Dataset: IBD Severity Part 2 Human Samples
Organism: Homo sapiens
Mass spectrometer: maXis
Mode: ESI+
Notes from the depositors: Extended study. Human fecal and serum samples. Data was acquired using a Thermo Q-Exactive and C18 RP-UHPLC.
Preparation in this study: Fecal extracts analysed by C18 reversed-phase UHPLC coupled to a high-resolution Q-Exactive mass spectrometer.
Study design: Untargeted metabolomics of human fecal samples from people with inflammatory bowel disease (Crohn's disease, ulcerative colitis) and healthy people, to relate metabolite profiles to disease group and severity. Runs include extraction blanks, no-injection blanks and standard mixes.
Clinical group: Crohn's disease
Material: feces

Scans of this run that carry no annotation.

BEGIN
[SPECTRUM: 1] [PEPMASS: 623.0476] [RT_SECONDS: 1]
#Peak m/z	intensity
331.9545	7.2
351.9607	7.1
353.9567	5.6
393.9703	16.0
413.9775	11.3
415.9713	9.4
455.9881	14.0
457.9848	4.7
475.9936	14.8
477.9902	33.6
540.0063	100.0
541.0092	10.5
558.0176	27.3
END

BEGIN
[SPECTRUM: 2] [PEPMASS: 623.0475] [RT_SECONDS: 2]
#Peak m/z	intensity
289.9441	5.1
291.9387	4.7
331.9550	8.3
351.9614	6.5
393.9711	16.9
413.9785	11.6
415.9730	11.1
455.9877	18.5
457.9835	5.2
475.9933	18.5
477.9902	34.5
540.0062	100.0
541.0081	12.3
558.0174	30.9
END

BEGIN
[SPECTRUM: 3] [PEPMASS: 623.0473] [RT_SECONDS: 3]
#Peak m/z	intensity
289.9434	5.1
331.9550	10.1
333.9506	4.4
351.9607	7.7
393.9713	15.7
413.9766	10.4
415.9734	13.7
455.9875	18.3
475.9946	18.3
477.9901	34.6
478.9858	4.9
540.0059	100.0
541.0089	12.0
558.0162	31.6
END

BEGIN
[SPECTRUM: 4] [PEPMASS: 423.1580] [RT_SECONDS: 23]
#Peak m/z	intensity
363.1264	100.0
405.1364	61.1
406.1373	33.6
END

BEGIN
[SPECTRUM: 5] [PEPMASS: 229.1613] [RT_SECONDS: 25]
#Peak m/z	intensity
68.0500	7.8
70.0660	84.0
71.0691	4.7
96.0816	43.2
97.0877	6.7
98.0596	7.6
98.9766	4.0
114.0556	13.8
114.0918	10.8
142.0874	100.0
143.0912	8.7
END

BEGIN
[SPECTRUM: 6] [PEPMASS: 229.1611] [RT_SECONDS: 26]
#Peak m/z	intensity
68.0494	4.9
70.0661	100.0
84.9608	5.2
96.0814	32.5
98.0610	7.3
114.0552	17.7
114.0919	6.2
142.0868	81.2
END

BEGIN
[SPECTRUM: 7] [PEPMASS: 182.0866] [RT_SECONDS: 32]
#Peak m/z	intensity
56.9427	6.7
65.0389	6.6
77.0401	13.1
91.0550	100.0
95.0497	34.1
97.9684	4.4
105.0440	4.3
107.0502	19.3
117.0577	4.6
119.0500	18.7
123.0443	8.4
136.0767	19.9
END

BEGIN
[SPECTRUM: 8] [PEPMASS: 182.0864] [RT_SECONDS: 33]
#Peak m/z	intensity
55.9353	4.4
56.9436	5.7
65.0401	7.4
77.0394	18.0
91.0550	100.0
92.0593	7.4
94.0415	4.4
95.0498	17.2
105.0454	6.1
107.0506	28.3
109.0656	3.0
117.0581	3.0
119.0494	15.0
123.0443	6.1
136.0752	5.2
END

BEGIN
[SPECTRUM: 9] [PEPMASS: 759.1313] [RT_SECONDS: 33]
#Peak m/z	intensity
121.0657	28.9
138.0919	17.2
622.0280	100.0
623.0309	14.6
END

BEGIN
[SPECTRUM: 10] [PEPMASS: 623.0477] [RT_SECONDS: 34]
#Peak m/z	intensity
331.9548	6.0
351.9593	6.1
393.9713	19.7
413.9768	11.9
415.9734	11.7
455.9873	14.5
457.9844	6.3
475.9960	19.3
477.9888	34.4
478.9930	5.5
540.0060	100.0
541.0115	12.3
558.0165	29.4
559.0153	4.4
END

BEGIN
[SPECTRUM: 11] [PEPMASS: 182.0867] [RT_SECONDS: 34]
#Peak m/z	intensity
56.9440	5.5
65.0393	6.6
72.9372	4.9
77.0396	15.2
91.0551	100.0
95.0493	32.2
97.9704	4.8
105.0452	6.9
107.0502	21.2
118.0651	7.1
119.0492	21.9
123.0479	6.6
136.0774	8.6
END

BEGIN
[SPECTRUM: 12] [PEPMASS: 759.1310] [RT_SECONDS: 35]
#Peak m/z	intensity
121.0658	31.4
122.0704	3.5
138.0920	19.4
622.0286	100.0
623.0302	13.9
624.0293	3.5
END

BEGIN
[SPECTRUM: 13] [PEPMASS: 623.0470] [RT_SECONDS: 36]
#Peak m/z	intensity
289.9442	6.5
331.9553	8.9
351.9615	6.6
353.9562	5.0
393.9718	18.4
413.9794	9.9
415.9733	14.5
455.9883	18.4
457.9839	6.5
475.9957	19.3
477.9892	42.8
540.0062	100.0
541.0092	12.6
558.0171	35.9
END

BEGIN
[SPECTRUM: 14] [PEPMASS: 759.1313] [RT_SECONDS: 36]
#Peak m/z	intensity
121.0655	32.0
138.0920	21.7
622.0276	100.0
623.0338	15.8
END

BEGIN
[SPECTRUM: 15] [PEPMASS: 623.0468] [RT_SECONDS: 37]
#Peak m/z	intensity
289.9441	5.4
331.9533	8.9
351.9611	7.0
393.9726	17.2
413.9794	13.8
415.9733	14.6
455.9869	16.3
457.9829	5.6
475.9944	21.5
477.9904	36.9
540.0067	100.0
541.0090	13.4
558.0157	30.8
559.0181	5.1
END

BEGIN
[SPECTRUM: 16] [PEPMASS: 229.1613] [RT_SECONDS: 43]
#Peak m/z	intensity
58.0665	7.2
68.0509	7.5
70.0659	85.3
71.0698	4.4
96.0822	41.6
114.0561	14.6
114.0921	10.3
124.0770	4.0
142.0866	100.0
143.0896	4.8
END

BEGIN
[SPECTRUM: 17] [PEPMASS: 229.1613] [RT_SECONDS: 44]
#Peak m/z	intensity
70.0659	85.1
71.0696	6.8
96.0819	31.6
97.0870	5.4
98.0610	6.1
114.0559	13.9
114.0904	5.7
116.0738	4.1
124.0755	6.9
142.0868	100.0
143.0900	8.8
END

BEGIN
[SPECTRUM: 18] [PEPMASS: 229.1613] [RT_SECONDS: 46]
#Peak m/z	intensity
70.0662	85.0
71.0693	4.6
84.9615	4.5
96.0820	37.6
98.0611	6.9
114.0554	11.1
114.0921	9.4
116.0716	7.1
142.0868	100.0
143.0910	7.9
END

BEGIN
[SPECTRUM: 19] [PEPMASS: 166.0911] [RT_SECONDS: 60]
#Peak m/z	intensity
77.0397	22.2
79.0552	5.7
84.9614	6.4
91.0551	26.0
92.0578	3.0
93.0685	4.2
95.0494	6.2
102.0476	6.6
103.0548	100.0
104.0570	7.7
105.0451	10.4
120.0812	39.4
121.0853	5.3
END

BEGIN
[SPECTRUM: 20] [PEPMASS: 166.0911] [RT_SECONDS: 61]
#Peak m/z	intensity
77.0391	28.8
78.0429	3.3
79.0552	8.7
84.9606	6.0
91.0551	24.5
93.0699	5.3
95.0499	10.5
102.0467	4.4
103.0548	100.0
104.0588	10.8
105.0455	13.0
118.0675	4.4
119.0719	3.9
120.0815	39.6
121.0846	4.1
END

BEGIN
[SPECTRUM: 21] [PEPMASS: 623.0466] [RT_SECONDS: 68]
#Peak m/z	intensity
289.9456	5.6
331.9541	9.1
351.9621	7.4
393.9737	20.6
395.9646	4.2
413.9786	10.7
415.9743	16.0
455.9889	15.7
457.9855	5.6
475.9954	17.2
477.9901	37.2
478.9888	5.7
540.0066	100.0
541.0092	11.4
558.0182	31.0
559.0213	5.2
END

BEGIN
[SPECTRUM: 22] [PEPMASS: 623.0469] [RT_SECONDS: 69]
#Peak m/z	intensity
289.9450	5.4
331.9555	6.1
351.9619	5.1
393.9718	19.5
413.9756	15.0
415.9738	12.4
455.9878	15.7
457.9851	6.9
475.9922	16.9
477.9904	34.9
478.9892	4.9
540.0056	100.0
541.0115	9.1
558.0162	33.7
END

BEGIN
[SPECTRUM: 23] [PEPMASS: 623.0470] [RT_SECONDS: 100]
#Peak m/z	intensity
125.9933	4.3
289.9427	5.0
331.9550	9.5
351.9621	5.1
393.9711	16.8
413.9780	15.5
415.9732	13.2
455.9884	14.8
457.9828	5.8
475.9942	19.5
477.9902	36.9
478.9914	4.4
540.0062	100.0
541.0127	12.0
558.0169	25.8
END

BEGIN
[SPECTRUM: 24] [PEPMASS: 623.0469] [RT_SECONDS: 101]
#Peak m/z	intensity
289.9442	6.7
291.9384	5.2
331.9557	10.6
351.9617	6.9
393.9720	21.5
413.9754	9.3
415.9741	13.8
455.9861	15.9
457.9840	5.2
475.9925	18.4
477.9906	39.5
478.9909	4.8
540.0053	100.0
541.0088	12.3
558.0186	28.9
END

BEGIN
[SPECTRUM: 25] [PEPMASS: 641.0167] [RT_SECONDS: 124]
#Peak m/z	intensity
330.1159	47.9
517.9962	44.5
602.0215	100.0
END

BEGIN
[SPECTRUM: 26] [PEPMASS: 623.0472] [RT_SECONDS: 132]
#Peak m/z	intensity
290.9294	4.9
331.9521	9.4
351.9608	7.4
391.9769	4.5
393.9703	13.2
395.9659	5.2
413.9771	11.6
415.9745	12.6
455.9888	18.1
457.9858	5.2
475.9950	18.2
477.9913	38.5
478.9894	5.1
540.0065	100.0
541.0090	13.1
558.0178	37.0
END

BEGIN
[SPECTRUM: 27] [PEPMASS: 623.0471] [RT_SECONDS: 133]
#Peak m/z	intensity
289.9460	4.4
331.9545	5.7
351.9616	7.3
393.9701	12.8
395.9707	4.1
413.9762	12.7
415.9747	10.2
455.9850	16.4
475.9937	19.2
477.9909	34.5
478.9906	5.0
540.0066	100.0
541.0105	10.5
558.0190	33.5
END

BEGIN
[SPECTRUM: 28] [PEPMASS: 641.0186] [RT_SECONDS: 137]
#Peak m/z	intensity
240.0712	69.1
330.1055	100.0
331.1144	63.8
602.0258	69.1
END

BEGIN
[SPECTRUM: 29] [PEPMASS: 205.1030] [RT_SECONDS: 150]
#Peak m/z	intensity
84.9609	6.8
89.0390	3.9
91.0549	22.9
103.0550	4.7
115.0552	42.7
116.0604	15.6
117.0581	32.9
118.0660	100.0
119.0681	8.2
130.0670	26.3
131.0727	4.3
132.0805	21.7
142.0645	10.7
143.0733	42.8
144.0794	12.3
146.0623	12.5
147.0616	3.7
170.0611	6.0
END

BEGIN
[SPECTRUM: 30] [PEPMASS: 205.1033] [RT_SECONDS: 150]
#Peak m/z	intensity
70.0668	5.0
84.9604	8.2
89.0407	8.5
91.0552	39.8
103.0535	11.3
105.0677	5.3
115.0548	87.9
116.0602	15.6
117.0584	52.7
118.0658	100.0
119.0695	12.7
127.0542	4.4
129.0601	5.0
130.0658	63.2
131.0673	5.9
132.0804	35.1
142.0663	38.0
143.0736	91.3
144.0809	30.6
146.0601	32.2
155.0583	5.1
156.0666	4.1
160.0772	4.8
END

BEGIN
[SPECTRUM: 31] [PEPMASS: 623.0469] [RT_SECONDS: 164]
#Peak m/z	intensity
125.9910	4.9
289.9462	5.7
331.9546	6.4
351.9647	7.0
393.9721	22.6
395.9645	3.9
413.9761	11.6
415.9724	14.1
455.9873	15.7
457.9855	6.9
475.9926	16.0
477.9904	30.7
478.9832	5.1
540.0057	100.0
541.0104	10.3
558.0158	34.3
END

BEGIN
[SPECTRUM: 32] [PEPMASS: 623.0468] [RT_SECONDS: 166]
#Peak m/z	intensity
125.9926	4.4
289.9445	5.0
331.9529	7.3
333.9493	4.4
351.9620	8.0
393.9707	20.5
395.9656	5.1
413.9784	12.4
415.9757	15.9
455.9885	19.2
475.9936	17.9
477.9889	36.2
478.9889	4.8
540.0068	100.0
541.0093	12.5
558.0181	34.1
559.0183	4.0
END

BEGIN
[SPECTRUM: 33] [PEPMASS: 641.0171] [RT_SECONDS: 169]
#Peak m/z	intensity
602.0194	100.0
638.3212	29.2
END

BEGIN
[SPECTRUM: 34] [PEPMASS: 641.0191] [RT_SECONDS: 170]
#Peak m/z	intensity
221.1017	42.8
477.9891	33.5
521.1759	31.9
541.5504	31.3
602.0250	100.0
622.0252	54.9
END

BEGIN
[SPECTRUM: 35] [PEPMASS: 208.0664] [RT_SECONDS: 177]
#Peak m/z	intensity
79.0543	6.4
84.9608	4.9
89.0403	28.6
90.0357	3.8
92.0504	18.8
106.0642	9.4
107.0496	8.6
116.0502	98.4
117.0543	10.4
134.0606	43.0
144.0450	100.0
145.0475	10.2
148.0402	13.5
162.0557	92.4
163.0592	6.3
164.0648	3.2
END

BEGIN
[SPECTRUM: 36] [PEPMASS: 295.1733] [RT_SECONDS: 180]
#Peak m/z	intensity
84.0793	5.5
91.0556	100.0
92.0562	20.7
107.0501	6.4
112.9233	4.1
119.0502	46.3
121.0668	5.7
132.1027	4.6
136.0770	98.4
137.0798	9.4
140.9203	6.5
158.9264	4.8
162.0407	6.8
186.9891	4.3
210.0641	4.8
END

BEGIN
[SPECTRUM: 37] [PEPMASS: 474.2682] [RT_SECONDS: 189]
#Peak m/z	intensity
72.0838	3.0
123.0446	13.9
165.0542	17.7
174.0777	3.2
222.1125	100.0
223.1162	23.2
236.1288	11.7
237.1313	3.9
END

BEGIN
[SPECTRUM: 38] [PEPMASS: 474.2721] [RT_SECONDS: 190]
#Peak m/z	intensity
72.0811	7.5
84.0821	4.5
100.0761	6.9
123.0453	6.0
165.0562	22.9
175.1255	4.4
199.0806	4.0
217.0838	6.1
222.1135	100.0
223.1172	14.5
236.1305	9.4
293.1863	13.2
310.2097	3.4
362.4141	3.4
END

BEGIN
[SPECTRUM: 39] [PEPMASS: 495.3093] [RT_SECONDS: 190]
#Peak m/z	intensity
98.0663	13.0
100.0765	34.6
112.1137	24.3
129.1399	19.1
155.1186	32.9
169.1318	14.9
171.1499	15.0
213.0840	13.9
225.0957	25.2
226.0948	15.0
229.2047	13.7
253.0872	13.9
254.0905	12.5
255.0998	12.5
271.0958	26.2
307.1209	10.8
350.1738	22.5
352.1607	11.5
367.1969	14.5
368.1850	16.0
421.2147	49.1
422.2164	12.7
452.2524	36.3
453.2647	13.7
466.2708	100.0
467.2708	38.2
478.2707	27.4
479.2780	25.2
END

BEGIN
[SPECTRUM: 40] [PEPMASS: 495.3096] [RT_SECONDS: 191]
#Peak m/z	intensity
84.0817	18.4
85.0835	6.7
98.0960	19.5
100.0775	9.2
112.1129	36.0
112.1345	7.1
129.1390	27.3
155.1183	43.4
187.1058	8.2
225.0929	46.8
229.1997	11.8
253.0896	13.4
255.0976	7.3
271.0936	17.0
272.1180	9.3
350.1784	12.8
351.1845	7.0
368.1866	6.6
421.2131	34.7
424.2251	7.3
452.2538	24.6
453.2665	8.4
454.2543	8.4
466.2709	100.0
467.2750	18.5
477.2951	6.7
478.2704	37.8
479.2756	11.4
END

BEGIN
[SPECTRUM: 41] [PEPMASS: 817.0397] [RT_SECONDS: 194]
#Peak m/z	intensity
238.9866	7.3
362.9890	5.5
416.2087	5.7
416.9917	7.3
417.9958	5.7
419.0016	100.0
420.0078	15.8
421.0020	98.4
421.9968	6.4
422.9981	27.6
527.7411	6.2
END

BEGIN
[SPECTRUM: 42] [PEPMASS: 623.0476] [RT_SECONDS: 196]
#Peak m/z	intensity
269.9374	5.1
331.9575	9.2
351.9573	6.6
353.9578	4.6
393.9709	22.0
413.9760	12.0
415.9725	11.2
455.9865	14.9
457.9800	6.9
475.9961	20.0
477.9891	38.0
478.9883	4.2
540.0068	100.0
541.0087	10.4
558.0170	32.2
559.0219	4.5
END

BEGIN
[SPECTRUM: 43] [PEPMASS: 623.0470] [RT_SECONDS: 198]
#Peak m/z	intensity
125.9919	4.8
289.9437	4.6
331.9527	6.7
349.9684	4.6
351.9617	4.8
393.9704	19.2
413.9775	11.0
415.9692	13.2
455.9870	16.2
457.9816	5.9
475.9951	14.7
477.9907	36.3
478.9879	5.2
540.0071	100.0
541.0103	10.3
558.0162	30.6
END

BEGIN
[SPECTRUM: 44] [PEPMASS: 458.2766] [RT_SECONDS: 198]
#Peak m/z	intensity
72.0814	8.1
84.0805	6.5
86.0968	7.5
107.0495	14.3
123.0439	9.4
129.1028	8.1
164.0753	6.0
165.0596	9.6
166.0566	5.8
186.0602	6.0
206.1195	60.8
207.1200	6.3
220.1374	8.9
221.1257	7.2
222.1139	100.0
223.1161	8.6
246.9025	5.2
249.1589	11.0
270.0126	7.0
292.1911	8.1
293.1861	11.1
297.0995	6.7
376.9364	5.2
441.2420	13.5
442.2447	7.1
END

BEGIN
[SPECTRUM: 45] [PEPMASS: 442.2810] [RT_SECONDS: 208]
#Peak m/z	intensity
72.0815	10.9
100.0754	3.3
107.0499	25.8
149.0614	6.0
205.1347	16.1
206.1187	100.0
207.1213	18.0
220.1336	6.6
223.1446	3.2
276.2093	8.5
277.1941	11.2
294.2175	7.9
425.2423	5.8
END

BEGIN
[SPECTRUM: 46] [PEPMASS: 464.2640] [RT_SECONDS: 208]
#Peak m/z	intensity
70.0658	36.8
84.0831	28.4
86.0973	30.9
102.0550	23.9
120.0815	35.4
129.1039	24.9
156.0470	45.6
173.0729	26.7
187.1304	23.9
215.1183	100.0
245.0810	22.1
257.1323	21.8
260.1378	72.3
261.1396	20.3
285.1475	31.9
298.1760	38.6
300.1519	24.9
302.1666	24.6
311.1473	21.4
364.1317	20.3
END

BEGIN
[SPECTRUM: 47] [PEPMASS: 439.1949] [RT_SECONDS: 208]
#Peak m/z	intensity
72.0808	6.0
107.0496	17.8
149.0595	4.1
205.1345	14.8
206.1186	100.0
207.1235	7.1
220.1326	7.4
223.1434	3.2
276.2093	7.7
277.1930	13.0
294.2162	7.0
425.2459	5.9
END

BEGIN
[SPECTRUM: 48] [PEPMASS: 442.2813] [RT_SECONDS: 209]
#Peak m/z	intensity
72.0817	6.7
107.0502	17.6
149.0612	6.6
205.1343	13.9
206.1182	100.0
207.1223	11.5
220.1346	7.5
276.2082	8.4
277.1924	12.0
294.2187	5.7
425.2487	3.0
END

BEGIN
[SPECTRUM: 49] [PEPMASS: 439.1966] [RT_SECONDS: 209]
#Peak m/z	intensity
72.0817	8.8
107.0500	18.8
129.1389	3.3
149.0610	10.5
205.1337	19.0
206.1184	100.0
207.1187	7.5
220.1364	9.2
276.2104	3.8
277.1928	21.1
294.2223	7.2
END

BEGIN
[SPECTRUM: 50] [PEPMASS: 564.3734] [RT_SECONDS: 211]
#Peak m/z	intensity
89.0610	95.1
133.0867	100.0
177.1152	36.9
215.1368	16.0
316.1176	15.3
END

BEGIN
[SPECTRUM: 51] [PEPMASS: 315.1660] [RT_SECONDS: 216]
#Peak m/z	intensity
84.0816	4.7
89.0622	4.7
120.0815	100.0
207.0583	7.1
233.0700	13.0
251.0830	4.8
262.1252	8.9
277.0926	6.4
293.1447	8.3
301.1497	6.3
END
